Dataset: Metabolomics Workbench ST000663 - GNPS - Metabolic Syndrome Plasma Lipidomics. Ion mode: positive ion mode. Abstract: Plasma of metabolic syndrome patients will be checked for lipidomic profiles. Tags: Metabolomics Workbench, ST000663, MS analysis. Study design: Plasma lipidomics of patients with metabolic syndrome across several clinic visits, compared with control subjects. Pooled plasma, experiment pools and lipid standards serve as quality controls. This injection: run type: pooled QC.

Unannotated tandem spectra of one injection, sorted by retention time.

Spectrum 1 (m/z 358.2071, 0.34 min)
89.0554	58
103.0335	113
133.0781	89
229.0283	56
256.9485	195
274.9575	59
295.1575	53
323.1516	70
341.0740	999
341.1600	701

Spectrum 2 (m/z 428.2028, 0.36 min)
88.1138	20
104.1067	51
124.9998	25
184.0724	453
345.9962	21
375.1445	33
393.1062	17
393.1702	22
410.1891	75
428.2037	999

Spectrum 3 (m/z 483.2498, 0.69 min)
69.0466	312
119.0854	131
214.9912	42
233.0035	43
283.1706	29
284.1807	46
316.9274	42
415.2137	261
423.2252	39
483.2486	999

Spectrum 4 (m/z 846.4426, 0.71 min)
119.0860	92
135.0794	22
281.1381	46
415.2086	999
432.2354	480
846.4398	260

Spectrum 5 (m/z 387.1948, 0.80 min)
134.9235	69
175.0142	260
238.9736	158
264.9559	83
282.9686	57
327.0840	193
331.1272	714
352.1439	80
370.1292	131
387.1923	999

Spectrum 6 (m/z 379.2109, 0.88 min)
149.0215	122
172.9420	210
214.9535	999
232.9619	115
256.9649	207
257.0001	93
258.9574	310
275.0097	168
276.9566	96
318.9987	113

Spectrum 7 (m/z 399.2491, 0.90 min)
98.9859	40
180.9784	63
199.0687	53
199.0813	62
214.9575	75
256.9654	252
299.1624	236
338.9679	484
356.9764	118
399.2470	999

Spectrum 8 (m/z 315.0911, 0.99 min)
98.9753	164
191.0012	141
194.9611	198
207.0330	791
209.0108	164
223.0629	999
225.0448	400
265.0172	129
281.0509	409
297.0823	117

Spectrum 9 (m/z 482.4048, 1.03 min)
89.0596	130
133.0856	129
177.1111	108
283.0463	46
283.1754	665
317.9746	48
357.0586	38
465.1392	76
465.3740	232
482.4020	999

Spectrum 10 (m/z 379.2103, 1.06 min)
149.0238	210
172.9415	91
214.9538	999
232.9627	170
256.9659	298
257.0006	86
258.9587	168
274.9794	112
275.0134	108
319.0004	68

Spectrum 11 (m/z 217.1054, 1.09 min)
98.9760	885
111.0445	134
116.9858	76
155.0693	150
157.0186	266
158.0122	329
159.0017	125
173.0825	163
175.9850	309
217.1055	999

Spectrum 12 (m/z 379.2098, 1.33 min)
149.0243	138
172.9450	149
214.9547	999
232.9664	205
256.9625	289
256.9961	113
258.9523	227
274.9717	100
275.0110	94
276.9586	90

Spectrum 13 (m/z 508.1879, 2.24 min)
177.1270	155
281.0461	218
297.0831	247
341.9275	99
385.9346	70
435.2169	149
447.7828	114
463.1221	116
491.2889	198
508.1852	999

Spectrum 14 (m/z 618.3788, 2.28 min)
73.0513	20
88.1142	233
135.0636	18
386.9735	23
429.0074	25
445.0555	34
483.1377	35
505.0911	63
556.2073	28
618.3754	999

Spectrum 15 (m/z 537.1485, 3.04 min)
223.0634	186
266.9982	238
281.0509	158
285.0090	70
355.0701	917
371.1028	999
372.9390	155
414.9446	90
416.0441	90
519.1467	95

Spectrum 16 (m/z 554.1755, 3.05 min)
207.0320	76
223.0630	324
266.9989	177
281.0508	249
285.0090	57
297.0822	70
355.0699	824
371.1015	999
537.1490	91
554.1748	222

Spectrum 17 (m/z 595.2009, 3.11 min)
59.0628	287
256.9643	45
282.8647	18
324.8911	26
368.8963	27
414.9519	135
428.8530	39
430.8866	22
432.9636	44
595.1971	999

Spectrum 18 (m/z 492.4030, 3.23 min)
102.1279	368
251.0459	232
269.1528	23
307.1094	343
325.2184	63
363.1719	813
411.1022	28
419.2341	562
475.2961	999
492.4095	98

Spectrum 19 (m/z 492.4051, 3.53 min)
60.0835	22
102.1280	999
251.0464	99
307.1108	146
325.2170	31
363.1719	324
419.2353	198
475.2971	357
492.4041	285

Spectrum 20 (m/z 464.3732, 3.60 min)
74.0975	999
88.1128	224
223.0634	184
341.0167	220
343.0213	235
429.0921	509
429.3707	127
431.0873	160
447.1132	130
464.3796	936

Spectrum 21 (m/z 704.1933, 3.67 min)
223.0624	168
281.0520	194
341.0163	182
355.0693	999
371.1007	500
429.0865	459
445.1190	146
447.0979	127
669.1504	142
704.1929	871

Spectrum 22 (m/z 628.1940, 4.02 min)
223.0644	258
266.9994	171
281.0523	191
297.0840	88
341.0191	179
355.0714	946
371.1028	999
429.0893	171
445.1212	295
628.1956	511

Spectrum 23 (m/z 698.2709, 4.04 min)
88.1129	651
184.0751	27
445.9169	85
457.1327	43
457.1614	22
472.8326	44
505.0948	68
575.9090	97
698.2747	999

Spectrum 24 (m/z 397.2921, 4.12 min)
149.0218	263
150.0272	149
155.0308	178
173.0422	344
216.9487	138
256.9638	133
274.9780	94
285.1685	334
380.2139	151
397.2920	999

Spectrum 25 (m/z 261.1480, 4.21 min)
98.9758	999
99.9820	176
116.9872	137
140.0005	234
141.0038	66
141.0357	132
159.0019	214
159.0313	105
160.0005	266
201.0651	92

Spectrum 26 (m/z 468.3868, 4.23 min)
113.0642	241
133.0878	267
177.1100	263
215.9082	284
283.1750	999
319.9939	276
388.2632	228
392.3065	430
451.2376	431
451.3639	708

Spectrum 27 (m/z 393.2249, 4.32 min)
71.0878	61
149.0230	999
150.0257	836
151.0291	483
167.0364	128
168.0378	109
169.0387	119
272.9552	47
280.1621	75
281.1668	137

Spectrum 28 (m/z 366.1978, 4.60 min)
88.1126	448
201.0461	153
218.0268	86
219.0687	49
279.0928	999
295.2262	171
349.2358	62
349.2585	105
349.2945	116
366.1934	103

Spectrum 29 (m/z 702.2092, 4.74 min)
223.0635	131
281.0504	153
297.0830	90
341.0177	248
355.0698	649
371.1013	591
429.0892	398
445.1201	394
667.1735	106
702.2134	999

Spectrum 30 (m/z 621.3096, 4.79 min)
215.1416	20
223.0521	64
271.2072	45
279.1124	82
335.1787	55
397.0646	25
453.1227	109
509.1852	293
565.2448	194
621.3063	999

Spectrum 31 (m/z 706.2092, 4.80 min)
357.0680	316
359.0658	148
373.1002	295
375.0981	145
431.0871	192
433.0844	169
447.1190	183
449.1178	162
671.1754	152
706.2111	999

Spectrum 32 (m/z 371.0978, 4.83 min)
239.0569	48
267.0030	306
285.0127	53
355.0687	999

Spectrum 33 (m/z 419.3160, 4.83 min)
57.0731	151
71.0870	348
85.1040	142
127.1469	256
149.0238	999
254.9361	87
275.1613	90
293.1679	249
358.9962	310
400.9875	73

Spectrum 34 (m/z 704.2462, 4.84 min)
355.0703	800
356.0709	492
357.0688	957
371.1016	796
372.1025	489
373.1000	999
431.0878	889
445.1205	404
447.1190	848
669.1747	482

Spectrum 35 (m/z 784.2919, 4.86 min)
100.1115	184
460.9560	207
522.9662	78
599.0371	120
611.0367	334
673.0463	194
677.0752	95
689.0789	186
724.1304	243
784.2969	999

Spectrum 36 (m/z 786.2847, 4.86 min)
100.1133	291
102.1290	921
460.9517	385
462.9570	289
601.0174	330
613.0331	999
663.0362	577
675.0462	233
679.0868	234
726.1434	543

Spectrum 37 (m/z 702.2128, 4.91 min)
223.0632	218
281.0508	235
297.0825	156
341.0178	360
355.0701	892
371.1013	853
429.0887	632
445.1200	612
667.1759	199
702.2128	999

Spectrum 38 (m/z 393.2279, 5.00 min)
71.0858	59
149.0220	999
150.0255	662
151.0276	427
167.0357	140
168.0405	253
169.0437	72
281.1545	93

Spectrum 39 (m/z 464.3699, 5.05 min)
74.0977	804
149.0459	171
223.0637	154
299.9417	115
341.0167	129
343.0160	177
417.3275	135
431.0913	206
447.1145	265
464.3705	999

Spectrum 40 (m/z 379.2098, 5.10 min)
149.0226	174
172.9437	101
214.9529	999
232.9641	274
256.9645	352
256.9995	87
258.9478	298
274.9751	90
275.0100	99
276.9643	180

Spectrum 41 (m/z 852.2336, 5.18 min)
223.0648	74
281.0544	86
297.0832	69
341.0211	67
355.0687	444
371.1023	320
429.0879	251
445.1199	157
447.1016	75
852.2286	999

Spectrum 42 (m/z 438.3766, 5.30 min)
89.0601	142
133.0854	190
149.0234	157
239.1493	967
256.9656	211
377.9902	139
397.2918	558
403.2487	132
421.3483	563
438.3780	999

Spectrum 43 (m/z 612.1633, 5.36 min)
207.0317	96
223.0632	313
225.0420	56
281.0510	999
297.0824	674
299.0614	320
355.0695	868
373.0808	104
595.1371	268
612.1622	684

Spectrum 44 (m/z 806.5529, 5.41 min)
184.0729	251
537.3399	36
550.3495	36
606.4107	28
621.4376	37
650.4377	35
660.4615	29
661.4667	368
760.5487	30
806.5526	999

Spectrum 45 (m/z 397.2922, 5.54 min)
149.0213	531
150.0266	592
155.0304	226
173.0452	302
187.9157	232
216.9526	382
256.9668	591
274.9827	320
285.1848	490
397.2900	999

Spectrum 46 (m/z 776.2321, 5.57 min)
281.0513	377
297.0824	191
341.0181	315
355.0695	785
371.1009	999
429.0881	570
445.1194	609
503.1065	409
741.1928	390
776.2281	764

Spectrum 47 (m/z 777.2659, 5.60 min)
355.0706	904
356.0714	836
371.1020	999
372.1028	957
429.0886	426
430.0898	570
445.1201	460
446.1211	647
504.1079	474
742.1945	679

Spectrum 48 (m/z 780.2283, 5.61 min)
355.0700	73
356.0712	76
357.0676	175
372.1020	78
373.0983	189
374.0991	73
431.0857	89
447.1181	90
745.1891	176
780.2277	999

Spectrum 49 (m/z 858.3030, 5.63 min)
100.1133	101
371.0476	53
534.9718	215
596.9858	143
673.0092	41
685.0488	54
685.0692	156
763.0237	43
798.1459	386
858.3126	999

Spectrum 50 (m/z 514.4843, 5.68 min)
88.1132	999
241.1488	25
329.2153	29
391.2930	114
454.2018	34
454.3579	71
479.3367	28
497.1141	36
497.3769	57
514.4838	677

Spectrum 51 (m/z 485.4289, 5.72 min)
59.0629	523
172.9796	323
190.9902	101
214.9911	265
215.0257	135
216.9688	125
233.0035	182
277.0304	154
365.0087	147
485.4288	999

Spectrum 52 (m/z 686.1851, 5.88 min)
223.0633	66
267.0026	102
281.0503	201
297.0824	60
341.0164	81
355.0692	777
371.1026	659
429.0880	180
447.0946	38
686.1825	999

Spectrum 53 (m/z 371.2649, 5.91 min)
59.0637	265
129.0522	168
166.9513	182
166.9602	136
194.9646	88
266.9701	276
268.2633	473
268.9767	999
325.9972	114
371.2662	719

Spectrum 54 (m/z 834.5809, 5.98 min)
184.0730	160
341.1224	25
565.3772	49
578.3855	32
634.4482	28
649.4728	56
678.4754	87
689.4961	131
788.5660	24
834.5856	999

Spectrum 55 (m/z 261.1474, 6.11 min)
98.9745	999
99.9791	465
101.0067	138
140.0027	224
141.0058	300
158.9972	449
159.0315	391
160.0029	240
160.0381	131
201.0602	228

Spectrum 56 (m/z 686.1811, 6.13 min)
223.0629	112
266.9986	101
281.0514	197
297.0816	94
299.0613	44
355.0699	999
371.1004	829
373.0812	53
429.0871	107
686.1824	759

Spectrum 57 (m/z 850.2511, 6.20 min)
281.0514	182
297.0823	87
341.0181	203
355.0701	783
371.1015	637
429.0887	347
445.1201	399
503.1071	124
815.2130	301
850.2491	999

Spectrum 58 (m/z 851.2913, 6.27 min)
341.0184	246
355.0700	999
356.0707	799
371.1018	813
372.1031	675
429.0895	364
430.0900	381
445.1205	429
446.1209	463
816.2155	663

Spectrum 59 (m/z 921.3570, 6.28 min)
88.1129	999
89.1193	77
356.0708	77
664.1850	105
729.3464	55
780.5336	57
780.5631	29
781.5492	86
886.2614	213
899.0124	123

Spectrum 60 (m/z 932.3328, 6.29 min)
100.1101	118
759.0699	116
759.1087	45
780.5529	66
872.1644	178
900.9930	29
901.0381	49
902.0258	29
911.5029	29
932.3288	999

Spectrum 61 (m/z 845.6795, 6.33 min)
184.0733	117
758.5647	999
823.5373	25
845.6734	72

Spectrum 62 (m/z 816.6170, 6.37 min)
184.0729	131
758.5673	999
816.6130	348

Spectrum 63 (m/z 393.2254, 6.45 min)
149.0213	819
150.0282	999
151.0278	601
167.0289	189
168.0427	190
169.0330	76
216.9532	43
272.9439	145
280.1678	49
281.1649	147

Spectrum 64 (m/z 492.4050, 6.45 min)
102.1275	999
251.0465	72
307.1056	67
310.8988	34
363.1707	241
419.2335	124
419.2475	44
475.2759	80
475.3031	157
492.4032	243

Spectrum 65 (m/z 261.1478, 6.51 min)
98.9760	999
99.9808	263
140.0013	271
140.9999	243
158.9946	221
160.0004	154
177.0076	110
178.0124	117
200.9687	138
201.0475	131

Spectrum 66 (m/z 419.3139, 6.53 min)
57.0684	33
57.0812	99
88.1125	41
149.0241	999
210.9510	127
245.0209	274
257.0186	351
275.1654	800
314.9429	156

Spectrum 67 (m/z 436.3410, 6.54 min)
71.0935	136
88.1125	39
149.0236	449
279.1585	92
289.9835	102
391.2737	127
391.2877	91
391.2985	27
419.3132	47
436.3474	999

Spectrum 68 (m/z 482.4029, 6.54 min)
89.0622	138
133.0876	128
221.1358	113
283.1786	659
373.0854	146
422.0813	93
441.2985	106
465.1255	98
465.3736	382
482.3997	999

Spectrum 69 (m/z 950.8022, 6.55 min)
599.4954	212
601.5189	35
617.5093	61
879.7388	999
897.7437	68
915.7597	145
933.7667	576
950.7954	315

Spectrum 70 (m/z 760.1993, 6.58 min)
184.0739	119
267.0006	78
281.0488	75
297.0781	55
341.0166	94
355.0698	400
371.1002	432
429.0904	120
445.1212	194
760.2022	999

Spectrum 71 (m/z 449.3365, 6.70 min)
59.0630	999
59.0860	28
269.0021	40
449.3374	961

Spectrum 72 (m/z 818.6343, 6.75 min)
184.0724	274
503.1022	22
759.5280	31
760.5829	999

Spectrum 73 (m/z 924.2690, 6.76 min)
281.0513	162
341.0185	215
355.0701	642
371.1014	751
429.0883	637
445.1197	501
503.1061	118
519.1378	107
889.2313	375
924.2659	999

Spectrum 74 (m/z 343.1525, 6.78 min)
88.1118	141
105.0326	295
162.9950	35
163.0782	629
240.2326	721
282.9744	138
300.9873	237
324.9881	999

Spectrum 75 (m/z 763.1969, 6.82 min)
355.0696	117
356.0684	140
357.0698	173
358.0670	108
371.1012	118
372.1047	192
373.0980	187
374.0989	120
448.1192	56
763.1989	999

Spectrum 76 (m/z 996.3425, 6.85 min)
88.1123	176
89.1168	20
357.0745	18
663.2167	13
739.2118	18
830.0670	12
833.6205	33
961.2349	55
961.2820	150
996.3473	999

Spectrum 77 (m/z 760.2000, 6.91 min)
223.0632	81
266.9979	38
281.0512	86
297.0849	46
341.0227	46
355.0700	372
371.1012	449
429.0872	120
445.1215	50
760.2006	999

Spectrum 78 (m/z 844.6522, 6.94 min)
184.0725	101
786.5961	999
844.6487	283

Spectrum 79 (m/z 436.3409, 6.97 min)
149.0230	649
167.0347	142
229.9227	107
261.1476	100
279.1574	113
391.2836	735
401.2536	101
419.3127	104
419.3234	98
436.3438	999

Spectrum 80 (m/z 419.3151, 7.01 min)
71.0881	155
149.0224	953
256.9985	209
298.9485	262
298.9776	262
338.9783	160
357.0153	246
358.9659	246
392.9725	172
419.3203	999

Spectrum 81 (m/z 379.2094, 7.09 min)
149.0224	151
172.9391	139
198.9592	139
214.8697	43
214.9538	999
256.9649	245
256.9992	70
275.0087	133
304.9090	76
318.9615	78

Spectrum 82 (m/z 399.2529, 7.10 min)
173.0982	64
208.9499	70
234.9055	124
252.9664	180
256.9703	349
277.9664	108
299.1565	202
338.9766	512
381.3206	157
399.2494	999

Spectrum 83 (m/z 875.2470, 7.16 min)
59.0631	100
875.2457	999

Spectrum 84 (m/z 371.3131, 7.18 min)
59.0629	94
147.0654	81
166.9527	224
184.9623	60
194.9599	168
204.9766	76
266.9724	76
268.9745	999
311.1125	78
354.2141	146

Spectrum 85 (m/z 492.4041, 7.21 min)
60.0826	36
88.1180	42
102.1287	999
307.1092	137
325.2147	60
363.1731	174
419.2213	125
429.1582	46
475.3016	394
492.4099	216

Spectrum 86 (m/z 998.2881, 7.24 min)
281.0514	135
341.0186	135
355.0703	424
371.1017	537
429.0888	406
445.1201	390
503.1069	228
519.1384	83
963.2504	324
998.2855	999

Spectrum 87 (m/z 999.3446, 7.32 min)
355.0701	775
356.0709	481
371.1010	999
372.1025	605
429.0880	641
430.0895	515
445.1190	568
446.1205	542
504.1037	327
964.2497	961

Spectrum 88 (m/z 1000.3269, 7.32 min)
355.0701	697
357.0684	355
371.1013	860
372.1018	434
373.0994	472
429.0877	518
431.0874	398
445.1184	481
447.1176	370
965.2498	999

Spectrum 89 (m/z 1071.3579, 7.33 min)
88.1136	112
89.1171	32
1036.3102	145
1071.3633	999

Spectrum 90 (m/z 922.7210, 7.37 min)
143.0157	56
329.2144	196
347.2266	23
391.2841	91
515.4115	999
532.4378	594
862.5413	23
922.7161	83

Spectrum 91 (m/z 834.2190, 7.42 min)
223.0641	40
266.9994	30
281.0511	70
341.0182	73
355.0692	348
371.1013	328
429.0888	131
445.1207	153
447.0958	24
834.2148	999

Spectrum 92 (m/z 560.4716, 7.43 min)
329.2250	19
367.2046	15
367.3438	20
371.2643	15
413.3073	16
441.0854	16
441.3180	101
464.9767	6
558.6668	6
560.4716	999

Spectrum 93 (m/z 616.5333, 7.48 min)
102.1281	999
283.0148	88
297.0310	77
300.0303	116
441.3201	118
565.3392	222
581.3802	180
585.2593	72
599.4003	201
616.5387	843

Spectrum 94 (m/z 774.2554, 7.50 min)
184.0733	420
281.0509	66
297.0812	38
341.0138	74
355.0674	305
371.1007	389
429.0883	132
445.1195	203
519.1373	35
774.2504	999

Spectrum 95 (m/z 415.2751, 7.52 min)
88.1146	46
190.9101	97
232.9561	44
256.9623	62
303.0933	55
354.8941	64
397.2909	58
398.2460	111
398.3228	48
415.2726	999

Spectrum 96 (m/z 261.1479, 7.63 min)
98.9755	999
99.9798	225
140.0014	200
140.9818	153
141.0047	324
158.9958	385
159.9970	285
160.0366	285
201.0558	137
201.1086	216

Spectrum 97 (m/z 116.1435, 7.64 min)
57.0756	15
58.0662	15
58.0740	20
60.0832	20
74.0979	322
116.1457	999

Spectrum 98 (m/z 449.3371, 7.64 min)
59.0631	663
329.0203	60
449.3397	999

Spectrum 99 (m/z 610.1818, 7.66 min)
73.0489	18
149.0479	17
221.0842	146
266.9967	96
281.0527	83
355.0697	415
415.0516	57
575.5031	84
577.1039	51
610.1827	999

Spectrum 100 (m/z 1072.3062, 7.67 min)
281.0523	93
341.0191	89
355.0711	351
371.1024	395
429.0901	279
445.1216	307
503.1091	147
519.1407	66
1037.2727	300
1072.3075	999
